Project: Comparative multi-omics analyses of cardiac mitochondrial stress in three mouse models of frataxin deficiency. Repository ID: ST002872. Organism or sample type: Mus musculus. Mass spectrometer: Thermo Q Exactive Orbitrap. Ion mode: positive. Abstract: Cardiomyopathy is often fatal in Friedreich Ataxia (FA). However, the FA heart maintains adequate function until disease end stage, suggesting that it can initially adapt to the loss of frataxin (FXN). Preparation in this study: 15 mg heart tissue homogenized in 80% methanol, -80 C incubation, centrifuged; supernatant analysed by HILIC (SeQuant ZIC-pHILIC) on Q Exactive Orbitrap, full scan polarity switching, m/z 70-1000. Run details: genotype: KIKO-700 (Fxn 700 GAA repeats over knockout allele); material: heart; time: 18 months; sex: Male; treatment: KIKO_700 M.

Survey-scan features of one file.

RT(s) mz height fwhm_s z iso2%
13 114.091 1.0e6 12 - -
18 83.060 3.5e6 12 - -
18 136.062 1.5e6 8 - -
19 122.081 1.6e6 44 - -
22 123.055 1.8e6 75 - -
22 114.091 1.0e6 61 - -
23 136.062 1.5e6 9 - -
25 118.086 1.2e6 83 - -
26 81.045 1.7e6 11 - -
33 136.062 1.3e6 7 - -
39 83.060 4.0e6 35 - -
43 95.060 8.2e5 83 - -
45 81.045 2.0e6 8 - -
57 81.045 1.8e6 8 - -
58 158.154 6.6e5 9 - -
63 81.045 1.9e6 12 - -
63 122.081 1.4e6 25 - -
63 136.062 1.2e6 9 - -
67 158.154 6.0e5 15 - -
73 83.060 4.2e6 20 - -
75 136.062 1.2e6 9 - -
78 81.045 1.9e6 15 - -
83 114.091 8.0e5 5 - -
85 83.060 3.6e6 11 - -
85 136.062 1.2e6 15 - -
85 158.154 5.6e5 15 - -
89 122.081 1.3e6 13 - -
93 114.091 8.3e5 8 - -
97 81.045 2.1e6 74 - -
97 122.081 1.3e6 12 - -
97 95.060 8.3e5 265 - -
98 123.055 1.6e6 61 - -
98 118.086 9.6e5 12 - -
99 83.060 3.7e6 16 - -
111 674.505 4.7e5 10 1 10
111 732.547 3.8e5 10 1 10
112 421.318 1.6e6 14 1 3
112 616.464 8.7e5 10 1 8
112 806.570 5.4e5 10 1 16
114 393.286 9.7e6 12 1 3
114 376.260 3.8e6 11 1 3
114 558.422 3.4e6 11 1 7
115 500.380 1.1e7 12 1 5
115 415.212 1.0e6 11 1 5
115 460.270 8.8e5 12 1 4
115 505.335 7.0e5 11 - -
115 473.265 4.5e5 11 1 -
115 440.322 4.0e5 12 1 -
116 432.238 1.2e6 12 1 4
117 304.176 5.8e5 11 1 -
119 442.338 1.5e7 14 1 4
119 447.293 1.3e6 16 1 3
119 425.311 6.8e5 12 1 -
119 382.280 5.0e5 12 1 10
120 122.081 1.6e6 17 - -
120 716.436 5.3e5 15 2 -
120 738.449 4.7e5 15 2 -
121 384.296 1.0e7 12 1 3
121 367.269 2.7e6 12 1 3
121 288.253 1.9e6 14 1 -
121 389.251 1.7e6 14 - -
121 650.397 8.7e5 19 1 -
121 672.410 8.1e5 15 2 -
121 324.238 4.1e5 11 1 -
122 694.423 6.3e5 16 2 -
122 443.273 4.0e5 16 1 -
125 606.370 9.4e5 19 2 -
125 650.898 6.0e5 19 2 -
126 309.227 4.5e6 11 1 2
126 326.254 2.9e6 11 1 2
126 584.357 8.1e5 19 2 -
126 562.344 7.6e5 19 2 -
126 421.260 4.8e5 16 2 -
126 113.060 3.9e5 9 1 -
126 390.255 3.7e5 14 - -
127 114.066 7.8e6 188 - -
127 83.060 7.0e6 33 - -
127 136.062 1.2e6 39 - -
127 331.209 1.2e6 10 1 -
127 628.383 9.1e5 20 2 -
127 217.107 7.2e5 10 1 -
127 736.433 6.3e5 16 1 -
127 236.149 6.0e5 8 1 -
127 540.331 5.9e5 20 2 -
127 399.247 5.5e5 18 2 -
127 652.412 5.1e5 14 1 8
127 219.123 5.0e5 8 1 -
127 518.319 4.3e5 20 2 -
127 234.134 4.0e5 10 - -
127 239.089 3.9e5 9 - -
129 251.185 9.8e6 9 1 1
129 273.167 1.8e6 10 1 -
129 692.407 1.0e6 14 1 -
129 608.386 7.6e5 15 - -
129 268.212 6.6e5 9 1 -
129 296.243 4.0e5 10 1 -
130 648.381 1.2e6 15 1 -
132 564.360 1.2e6 14 1 6
134 520.334 2.1e6 13 1 5
134 524.372 1.9e6 20 1 6
134 560.328 1.6e6 13 1 -
134 604.355 1.5e6 14 1 -
135 476.307 3.0e6 12 1 4
136 516.302 1.4e6 13 1 -
138 432.281 3.5e6 12 1 3
138 496.340 7.2e5 18 - -
138 291.199 5.8e5 13 1 -
139 83.060 6.1e6 10 - -
139 193.144 1.7e6 9 1 -
139 210.170 5.5e5 9 1 6
140 388.254 4.5e6 10 1 -
140 472.276 9.4e5 13 1 -
140 215.126 6.0e5 9 1 -
141 176.107 4.5e5 9 - -
143 344.228 5.2e6 9 1 2
143 122.081 1.2e6 8 - -
143 327.201 7.5e5 9 1 -
143 349.183 5.5e5 9 1 -
143 428.249 5.5e5 12 1 -
145 83.060 5.6e6 14 - -
148 300.202 3.5e6 9 1 2
148 283.175 1.5e6 9 1 -
148 305.157 7.7e5 9 1 -
148 328.233 6.3e5 9 1 -
149 162.092 4.4e5 10 1 -
151 88.076 2.1e6 4 - -
153 344.280 3.9e5 18 1 -
154 239.149 3.2e6 9 1 1
154 256.176 2.6e6 9 1 1
154 284.207 1.4e6 8 1 -
154 261.131 1.3e6 8 1 -
156 88.076 6.9e6 9 1 -
156 192.160 2.2e6 12 1 -
156 342.264 4.5e5 17 1 -
158 83.060 4.3e6 4 - -
158 234.207 1.2e6 12 1 -
162 195.123 7.4e6 9 1 1
162 83.060 4.8e6 28 - -
162 114.091 1.8e6 14 1 -
162 212.149 1.4e6 9 1 -
162 218.212 6.9e5 14 1 -
164 217.105 2.7e6 9 1 -
164 240.181 2.2e6 9 1 -
164 316.248 1.2e6 16 1 2
165 81.045 1.9e6 18 - -
165 122.081 1.3e6 99 - -
165 206.102 6.2e5 8 1 -
168 138.091 4.3e5 11 1 -
169 239.079 1.5e6 8 1 -
169 198.053 1.2e6 8 1 -
169 222.053 1.1e6 8 - -
169 226.084 7.3e5 8 1 -
169 181.026 7.2e5 7 1 -
172 189.074 1.1e6 7 1 -
176 146.081 1.9e6 7 1 1
177 288.217 5.4e6 5 1 1
177 151.097 4.4e6 5 1 -
177 90.055 3.0e6 13 1 -
177 168.123 1.7e6 4 1 2
177 173.079 1.6e6 5 1 -
177 244.191 9.4e5 7 1 -
177 226.180 6.6e5 5 1 -
177 360.275 6.1e5 8 1 -
177 192.087 5.3e5 5 - -
177 196.155 4.6e5 5 - -
180 247.167 3.4e6 8 1 -
180 124.087 9.6e5 11 1 -
180 274.201 5.5e5 8 1 6
180 332.243 4.7e5 8 1 -
186 162.113 4.0e5 21 1 -
188 298.097 5.3e5 32 - -
201 83.060 4.2e6 9 - -
202 146.081 4.8e6 7 - -
202 338.052 4.0e5 37 1 10
203 123.055 2.9e7 26 1 -
206 83.060 5.0e6 16 - -
206 260.186 3.6e6 41 1 -
206 81.045 2.0e6 25 - -
206 136.062 1.0e6 21 - -
209 171.149 1.2e6 8 - -
209 176.092 4.1e5 28 - -
210 118.086 9.8e5 164 - -
211 136.062 1.0e6 33 - -
215 81.045 1.9e6 22 - -
216 158.081 6.6e5 24 1 -
218 83.060 4.2e6 5 - -
219 146.081 9.8e6 24 1 1
224 96.044 4.3e5 22 1 -
227 83.060 4.3e6 19 - -
236 81.045 1.9e6 28 - -
242 83.060 3.8e6 11 - -
250 122.081 1.2e6 43 - -
254 123.055 2.9e6 171 - -
259 158.081 8.3e5 33 - -
260 176.092 1.8e6 21 - -
263 83.060 4.2e6 21 - -
263 81.045 2.0e6 7 - -
263 105.042 3.9e5 254 - -
265 171.149 1.3e6 88 - -
265 136.062 1.0e6 34 - -
267 176.092 1.6e6 9 - -
270 83.060 4.0e6 5 - -
275 246.170 2.5e6 36 1 8
275 247.167 1.6e6 148 1 -
275 302.196 4.4e5 41 1 -
283 212.059 3.9e5 19 1 -
286 134.081 4.3e6 11 1 1
288 130.159 2.3e6 25 1 -
292 244.154 1.3e6 21 1 -
295 257.100 1.5e6 20 1 1
295 217.107 7.7e5 17 1 -
296 235.118 6.7e5 17 1 -
298 252.144 6.9e5 17 1 -
299 240.102 2.5e6 19 1 -
300 81.045 1.9e6 23 - -
300 174.128 5.1e5 16 1 -
300 225.127 3.9e5 16 1 5
302 208.100 1.8e7 17 1 5
302 230.082 1.8e6 18 1 4
303 165.051 9.6e5 55 - -
303 126.022 6.3e5 17 - -
303 252.064 3.9e5 19 1 6
307 114.066 4.9e6 6 - -
307 150.113 2.6e6 11 1 -
308 122.081 1.3e6 22 - -
309 475.197 4.9e5 11 1 -
312 232.154 5.3e7 20 1 1
313 254.136 4.1e5 20 1 -
314 232.142 4.0e5 18 - -
316 407.099 3.8e5 29 - -
319 105.042 6.2e5 13 1 -
319 160.133 5.2e5 18 1 -
319 268.080 4.3e5 14 - -
321 83.060 8.2e6 10 1 -
321 269.102 2.4e6 22 - -
321 81.045 2.2e6 13 - -
321 268.119 1.4e6 19 - -
321 268.085 7.3e5 20 - -
321 186.074 6.1e5 14 1 -
321 82.053 5.4e5 211 - -
324 268.104 2.4e8 20 1 1
324 290.086 2.1e6 18 1 -
324 165.051 7.9e5 12 - -
324 350.095 7.3e5 22 1 15
324 479.192 4.2e5 19 - -
324 633.169 4.0e5 19 1 -
325 234.077 1.0e6 18 1 -
325 279.155 4.3e5 13 - -
330 118.086 1.6e6 32 - -
330 230.139 1.2e6 16 - -
331 136.062 2.7e7 27 1 -
331 137.059 4.9e5 28 1 -
335 83.060 6.3e6 10 - -
335 276.180 4.5e6 14 1 1
335 180.138 6.4e5 43 1 -
341 236.165 7.4e5 27 1 -
345 136.048 9.0e5 17 - -
348 114.066 1.8e7 18 1 -
348 227.125 1.3e6 13 1 -
348 210.134 1.2e6 17 1 -
350 146.118 2.5e6 7 - -
350 172.119 8.3e5 18 1 -
350 124.087 4.8e5 58 - -
353 165.051 1.5e6 35 - -
358 146.118 7.9e6 7 - -
359 218.139 3.2e7 15 1 1
363 146.118 9.2e6 11 1 -
363 158.118 7.5e6 14 1 -
363 216.171 7.7e5 14 1 -
363 147.121 7.0e5 17 - -
368 241.155 5.5e6 19 1 1
368 122.081 1.8e6 53 - -
372 165.051 1.6e6 14 - -
373 159.028 2.0e6 5 - -
373 457.302 1.4e6 11 1 4
375 229.155 1.2e8 17 1 1
375 251.137 2.0e6 14 1 -
375 230.152 8.6e5 17 - -
376 138.049 1.3e6 6 1 -
377 229.164 8.4e5 17 1 -
377 118.086 6.9e5 15 - -
378 178.072 3.9e5 15 1 -
380 83.060 5.7e6 9 - -
380 276.181 1.5e6 15 1 -
380 138.043 4.6e5 10 1 -
381 83.060 5.1e6 4 - -
383 137.046 2.9e7 18 1 -
383 159.028 7.6e6 18 1 -
383 295.066 1.8e6 13 1 -
383 200.054 1.7e6 18 1 -
383 175.002 8.5e5 15 1 7
383 181.010 4.3e5 17 1 -
383 276.040 3.8e5 17 1 -
387 83.060 4.7e6 10 - -
391 114.066 4.9e6 26 - -
392 165.051 1.4e6 13 - -
392 200.034 8.0e5 21 1 -
392 241.061 5.4e5 22 1 -
392 184.057 4.6e5 23 - -
394 203.063 4.3e5 19 - -
396 174.160 7.2e5 16 1 -
400 144.102 1.9e7 13 1 -
400 202.155 1.9e6 13 1 -
400 145.105 1.5e6 13 1 -
403 162.076 4.2e5 13 - -
404 95.060 5.8e5 41 - -
406 83.060 4.7e6 5 - -
406 262.165 2.7e6 12 1 -
406 219.170 1.3e6 9 1 -
407 120.081 3.8e6 13 1 52
407 165.051 2.2e6 13 - -
408 166.086 1.3e7 14 1 -
408 76.076 2.4e6 10 1 -
408 118.086 9.3e5 27 - -
408 178.123 4.5e5 37 1 -
409 151.144 3.9e6 10 1 -
409 215.139 8.6e5 43 1 -
414 114.091 8.0e5 54 - -
416 95.060 5.4e5 11 - -
417 205.121 1.1e6 16 - -
417 85.028 5.9e5 15 1 -
420 407.239 6.1e6 10 1 3
421 204.123 3.3e8 16 1 1
421 226.105 3.8e6 14 1 -
421 145.050 6.4e5 15 1 -
421 432.271 5.8e5 13 1 -
421 173.129 4.1e5 14 - -
422 132.102 1.6e7 14 1 -
422 165.051 2.6e6 21 - -
422 81.045 1.7e6 37 - -
422 86.096 1.5e6 13 1 -
423 119.090 6.1e5 4 - -
426 321.202 1.1e6 9 1 -
427 95.060 5.4e5 5 - -
427 186.113 4.0e5 14 1 -
428 83.060 6.6e6 18 - -
428 122.081 2.3e6 44 - -
428 81.045 1.7e6 9 - -
430 137.046 3.6e7 6 1 -
430 196.133 9.4e5 47 1 -
430 118.082 4.9e5 12 - -
431 140.068 1.8e6 12 1 -
431 257.147 4.5e5 10 1 -
432 118.086 6.6e7 14 1 -
432 176.139 5.3e6 15 1 -
432 119.090 3.8e6 14 1 -
432 235.165 3.8e5 9 - -
433 138.043 6.2e5 10 1 -
434 137.046 4.5e7 11 1 -
434 269.088 1.7e7 16 1 1
434 559.151 3.8e6 14 1 4
434 537.169 3.7e6 12 1 4
434 178.072 5.9e5 15 1 -
434 408.083 4.8e5 21 - -
436 291.070 9.4e6 19 1 -
436 220.118 2.9e6 14 1 1
436 332.097 1.8e6 17 1 1
436 307.044 1.1e6 17 1 7
436 242.100 7.1e5 11 1 -
437 218.139 5.6e5 15 - -
439 114.091 8.1e5 97 - -
441 86.096 7.6e5 15 1 -
441 327.141 5.3e5 16 - -
442 248.149 5.1e7 13 1 1
445 155.054 6.8e5 14 1 -
448 176.128 5.8e6 13 1 -
450 181.028 5.4e6 110 - -
455 222.005 6.9e5 91 1 -
456 165.051 2.7e6 40 - -
460 138.055 2.0e6 22 1 -
460 166.086 6.5e5 16 1 -
461 132.102 1.2e6 8 - -
461 162.113 3.9e5 13 1 12
463 150.058 2.4e6 4 - -
465 83.060 4.2e6 32 - -
465 205.097 2.3e6 16 1 -
465 188.071 1.5e6 14 1 -
467 244.093 2.4e6 14 1 8
467 112.051 1.5e6 14 1 -
467 266.075 1.1e6 13 1 -
467 133.032 7.0e5 6 1 -
469 150.059 5.9e6 12 1 4
470 181.029 5.7e6 23 - -
470 123.055 2.0e6 110 - -
472 165.051 2.9e6 24 - -
473 122.081 2.0e6 28 - -
473 136.062 1.6e6 18 - -
482 196.097 8.5e5 15 1 -
487 104.071 1.1e6 21 1 -
488 83.060 4.1e6 14 - -
488 130.086 1.1e6 15 1 -
488 74.096 4.7e5 49 - -
493 83.060 4.1e6 7 - -
496 176.128 4.2e5 15 1 -
497 94.065 3.9e5 22 - -
502 118.086 7.9e6 15 1 -
502 170.093 5.1e6 11 1 1
502 165.051 2.9e6 10 - -
502 72.081 4.0e5 15 1 -
503 241.155 6.2e6 14 1 1
